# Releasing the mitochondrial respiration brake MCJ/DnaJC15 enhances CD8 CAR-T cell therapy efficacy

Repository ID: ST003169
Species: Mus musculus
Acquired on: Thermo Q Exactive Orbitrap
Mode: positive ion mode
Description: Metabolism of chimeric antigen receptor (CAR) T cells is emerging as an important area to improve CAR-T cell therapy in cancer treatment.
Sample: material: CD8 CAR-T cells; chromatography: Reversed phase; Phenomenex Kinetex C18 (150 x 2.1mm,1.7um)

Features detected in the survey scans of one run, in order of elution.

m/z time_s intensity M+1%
349.609 32 1.0e6 -
355.612 32 7.7e5 -
329.930 32 5.9e5 -
357.281 32 3.9e5 -
351.277 32 3.7e5 -
323.926 32 3.2e5 -
514.891 32 2.8e5 -
346.933 32 2.8e5 -
352.937 32 2.3e5 -
361.616 32 2.2e5 -
505.886 32 2.0e5 -
340.930 32 1.9e5 -
529.368 32 1.9e5 -
339.261 32 1.9e5 -
325.594 32 1.7e5 -
337.936 32 1.4e5 -
519.883 32 1.2e5 -
523.896 32 9.7e4 -
365.264 32 8.8e4 -
364.944 32 7.9e4 -
369.593 32 7.6e4 -
510.878 32 6.7e4 -
565.382 32 6.4e4 -
535.405 32 6.1e4 -
370.260 32 5.9e4 -
566.382 32 5.8e4 -
334.273 32 5.5e4 -
524.876 32 5.2e4 -
376.959 32 4.7e4 -
357.615 32 4.7e4 -
311.919 32 4.7e4 -
330.598 32 4.7e4 -
169.977 32 4.2e4 -
101.012 32 4.0e4 -
116.976 33 4.7e5 -
333.258 33 1.5e5 -
339.270 33 1.4e5 -
345.265 33 1.2e5 -
354.605 33 6.3e4 -
360.609 33 3.9e4 -
247.943 33 6.9e5 -
179.990 33 5.3e5 -
300.939 33 2.8e5 -
388.913 33 2.2e5 -
184.969 33 1.8e5 -
225.996 34 3.4e5 -
272.944 34 2.4e5 -
72.986 34 4.4e5 -
119.040 34 4.3e5 -
88.981 34 1.2e6 -
148.021 34 6.0e5 -
397.930 34 4.7e5 -
358.593 34 4.5e5 -
333.938 35 1.2e6 -
501.920 35 1.1e6 -
221.995 35 6.6e5 -
441.917 35 6.5e5 -
392.962 35 1.1e6 -
426.904 35 1.1e6 -
345.917 35 9.5e5 -
317.922 35 9.4e5 -
389.433 35 9.2e5 -
610.879 35 8.5e5 -
291.982 35 8.4e5 -
410.417 35 7.6e5 -
381.938 35 6.8e5 -
291.640 35 6.4e5 -
478.917 35 6.3e5 -
435.934 35 6.2e5 -
555.557 35 5.5e5 -
389.904 35 5.3e5 -
222.967 35 4.5e5 -
449.412 35 1.2e6 -
335.933 35 1.2e6 -
426.252 35 1.1e6 -
375.906 35 9.6e5 -
329.430 35 9.5e5 -
177.009 35 9.2e5 -
465.899 35 8.8e5 -
336.441 35 8.5e5 -
428.428 35 8.2e5 -
365.451 35 7.9e5 -
331.950 35 7.8e5 -
566.891 35 7.6e5 -
409.909 35 7.6e5 -
319.953 35 7.0e5 -
502.899 35 6.2e5 -
492.915 35 6.1e5 -
532.236 35 5.5e5 -
365.922 35 5.5e5 -
322.914 35 5.3e5 -
400.904 35 4.8e5 -
306.898 35 4.7e5 -
409.438 36 1.2e6 -
448.928 36 1.2e6 -
166.029 36 1.1e6 -
536.902 36 1.0e6 -
301.930 36 1.0e6 -
352.903 36 9.8e5 -
656.885 36 9.6e5 -
280.451 36 9.5e5 -
361.909 36 9.3e5 -
234.940 36 8.6e5 -
185.490 36 7.6e5 -
300.645 36 7.0e5 -
317.953 36 7.0e5 -
150.023 36 6.9e5 -
395.935 36 6.8e5 -
472.415 36 6.7e5 -
72.987 36 6.6e5 -
122.028 36 6.2e5 -
197.499 36 5.9e5 -
367.954 36 5.8e5 -
349.261 36 5.8e5 -
559.904 36 5.1e5 -
413.914 36 4.4e5 -
463.929 36 1.2e6 42
432.912 36 1.1e6 -
435.909 36 1.1e6 -
271.476 36 9.9e5 -
208.506 36 9.9e5 -
624.901 36 9.5e5 -
212.990 36 9.3e5 -
174.034 36 8.9e5 -
497.907 36 8.2e5 -
372.932 36 8.2e5 -
275.953 36 8.1e5 -
202.029 36 8.1e5 -
113.005 36 7.9e5 -
518.892 36 7.5e5 -
323.967 36 7.1e5 -
529.915 36 7.0e5 -
261.956 36 6.8e5 -
525.878 36 6.7e5 -
423.435 36 6.4e5 -
585.882 36 6.4e5 -
571.884 36 6.2e5 -
432.255 36 5.9e5 -
281.003 36 5.7e5 -
366.901 36 5.6e5 -
473.925 36 5.6e5 -
368.425 36 5.6e5 -
575.897 36 5.5e5 -
130.992 36 5.4e5 -
412.436 36 5.4e5 -
420.933 36 4.9e5 -
628.889 36 4.3e5 -
308.917 36 4.3e5 -
264.972 36 1.2e6 -
476.923 36 1.2e6 -
483.910 36 1.2e6 -
252.960 36 1.2e6 -
518.915 36 1.2e6 -
149.003 36 1.2e6 -
285.443 36 1.1e6 -
470.911 36 1.0e6 -
264.960 36 1.0e6 -
467.894 36 1.0e6 -
131.005 36 9.8e5 -
134.003 36 9.6e5 -
464.920 36 9.4e5 -
638.874 36 9.3e5 -
177.034 36 8.9e5 -
589.895 36 8.6e5 -
580.890 36 8.3e5 -
383.260 36 8.3e5 -
419.894 36 8.2e5 -
555.892 36 7.9e5 -
359.443 36 7.5e5 -
502.875 36 7.4e5 -
453.425 36 7.2e5 -
436.913 36 6.4e5 -
407.588 36 6.2e5 -
546.863 36 4.7e5 -
476.899 36 1.2e6 -
458.888 36 1.2e6 -
204.950 36 1.1e6 -
345.446 36 1.1e6 -
444.420 36 1.0e6 -
458.417 36 1.0e6 -
220.973 36 1.0e6 -
557.886 36 9.7e5 -
495.888 36 9.5e5 -
380.899 36 9.2e5 -
299.912 36 8.9e5 -
259.968 36 8.8e5 -
455.915 36 8.7e5 -
472.886 36 8.7e5 -
291.945 36 8.7e5 -
287.932 36 8.6e5 -
292.925 36 8.2e5 -
165.034 36 8.2e5 -
534.884 36 7.5e5 -
138.034 36 7.5e5 -
485.904 36 7.3e5 -
201.034 36 7.2e5 -
405.896 36 7.2e5 -
373.888 36 6.4e5 -
552.895 36 6.1e5 -
327.454 36 5.9e5 -
647.879 36 5.8e5 -
548.880 36 5.2e5 -
587.877 36 4.6e5 -
490.896 37 1.2e6 -
216.045 37 1.1e6 -
141.516 37 1.1e6 -
166.971 37 1.1e6 -
386.435 37 1.0e6 -
188.050 37 1.0e6 -
513.899 37 1.0e6 -
366.925 37 9.7e5 -
296.960 37 9.3e5 -
541.894 37 8.7e5 -
398.438 37 8.7e5 -
344.938 37 8.4e5 -
344.951 37 6.5e5 -
455.577 37 5.7e5 -
512.920 37 5.2e5 -
214.953 37 1.2e6 -
190.482 37 1.2e6 -
199.981 37 1.1e6 -
257.943 37 1.1e6 -
201.990 37 1.0e6 -
419.423 37 1.0e6 -
368.920 37 9.3e5 -
202.470 37 9.1e5 -
287.955 37 9.0e5 -
274.462 37 8.9e5 -
271.972 37 8.7e5 -
308.947 37 8.6e5 -
374.951 37 8.0e5 -
241.487 37 7.9e5 -
232.460 37 7.4e5 -
390.902 37 7.2e5 -
487.923 37 7.0e5 -
292.453 37 7.0e5 -
134.039 37 6.9e5 -
189.034 37 6.9e5 -
436.926 37 6.6e5 -
322.945 37 5.4e5 -
381.904 37 5.3e5 -
325.426 37 1.1e6 -
204.969 37 1.0e6 -
378.418 37 1.0e6 -
260.464 37 1.0e6 -
342.448 37 8.9e5 -
99.531 37 8.9e5 -
248.960 37 8.5e5 -
369.413 37 8.0e5 -
408.912 37 7.3e5 -
301.952 37 6.9e5 -
247.943 37 6.6e5 -
348.429 37 5.9e5 -
147.113 37 9.0e5 -
468.892 37 7.6e5 -
215.993 37 6.3e5 -
312.930 38 1.3e6 -
390.921 38 1.1e6 -
252.951 38 7.6e5 -
156.077 38 5.8e5 -
400.924 38 1.1e6 -
292.944 38 1.1e6 -
440.916 38 9.9e5 -
365.193 38 3.2e5 -
170.962 38 3.1e5 -
322.907 38 6.7e5 -
458.882 38 6.2e5 -
514.877 38 6.1e5 -
594.859 38 5.0e5 -
254.920 38 3.7e5 -
91.980 38 2.3e5 -
189.160 38 2.1e5 -
378.900 39 1.2e6 -
446.888 39 1.1e6 -
436.859 39 1.0e6 -
558.856 39 9.5e5 -
828.810 39 9.3e5 -
770.851 39 9.2e5 -
616.816 39 9.0e5 -
310.913 39 8.9e5 -
368.871 39 8.5e5 -
626.844 39 7.5e5 -
232.917 39 6.6e5 -
694.831 39 6.5e5 -
572.834 39 5.4e5 -
582.863 39 5.3e5 -
300.905 39 4.6e5 -
106.951 39 4.2e5 -
436.880 39 3.0e5 -
244.924 39 3.0e5 -
254.900 39 2.5e5 -
494.840 39 2.2e5 -
98.919 39 1.4e5 -
135.003 39 1.2e5 -
176.116 39 1.0e5 -
480.841 39 1.2e6 -
555.020 39 1.1e6 -
548.828 39 1.0e6 -
344.866 39 9.9e5 -
544.991 39 8.8e5 -
274.881 39 7.8e5 -
612.978 39 7.4e5 -
234.894 39 6.5e5 -
470.812 39 6.3e5 -
536.803 39 6.3e5 -
148.935 39 6.2e5 -
468.815 39 5.9e5 -
604.790 39 5.8e5 -
672.778 39 5.6e5 -
606.787 39 5.5e5 -
286.907 39 5.4e5 -
538.799 39 5.4e5 -
426.830 39 4.7e5 -
300.884 39 3.0e5 -
358.843 39 2.8e5 -
428.827 39 2.8e5 -
222.868 39 2.3e5 -
290.876 39 2.0e5 -
267.978 39 1.6e5 -
346.863 39 1.4e5 -
349.062 39 1.2e5 -
477.004 39 1.2e6 -
208.891 39 1.1e6 -
265.112 39 8.0e5 -
400.827 39 7.7e5 -
96.922 39 5.2e5 -
330.065 39 5.0e5 -
264.853 39 4.6e5 -
327.015 39 3.8e5 -
296.921 39 2.4e5 -
389.055 39 2.0e5 -
213.075 39 1.8e5 -
150.932 39 1.7e5 -
244.871 39 1.3e5 -
543.151 39 1.2e6 19
169.986 39 1.1e6 -
142.948 39 7.3e5 -
225.035 39 6.0e5 -
178.009 39 5.8e5 -
274.939 39 5.5e5 -
281.075 39 5.4e5 -
206.055 39 5.4e5 -
136.048 39 5.2e5 -
222.889 39 4.4e5 -
266.849 39 4.3e5 -
601.110 39 4.0e5 -
219.027 39 3.9e5 -
246.944 39 3.8e5 -
177.025 39 3.6e5 -
200.097 39 3.2e5 -
357.003 39 2.3e5 -
185.990 39 2.3e5 -
263.064 39 2.2e5 -
180.904 39 2.1e5 -
248.999 39 1.8e5 -
520.946 39 9.7e4 -
234.946 39 9.5e4 -
256.821 40 1.2e6 -
400.984 40 1.1e6 -
377.005 40 1.1e6 -
148.004 40 1.0e6 -
458.943 40 9.1e5 -
379.002 40 8.4e5 -
359.052 40 8.3e5 -
456.946 40 7.8e5 -
132.066 40 7.0e5 -
150.112 40 7.0e5 -
196.865 40 6.4e5 -
403.029 40 5.9e5 -
138.907 40 5.7e5 -
106.050 40 5.3e5 -
320.036 40 4.8e5 -
192.024 40 4.6e5 -
318.970 40 4.6e5 -
155.043 40 4.3e5 -
140.904 40 4.1e5 -
408.085 40 3.7e5 -
214.006 40 3.5e5 -
198.124 40 3.1e5 -
501.164 40 3.0e5 -
460.987 40 2.6e5 -
522.158 40 2.4e5 -
381.047 40 2.2e5 -
430.066 40 2.1e5 -
500.176 40 1.9e5 -
241.031 40 1.8e5 -
65.272 40 1.2e5 -
212.964 40 1.1e5 -
179.990 40 7.5e5 -
133.061 40 7.1e5 -
256.069 40 5.2e5 -
225.996 40 5.1e5 -
441.151 40 4.5e5 -
184.969 40 2.8e5 -
284.929 40 2.5e5 -
152.032 40 2.3e5 -
215.013 40 2.3e5 -
151.048 40 2.1e5 -
208.985 40 1.9e5 -
170.042 40 1.8e5 -
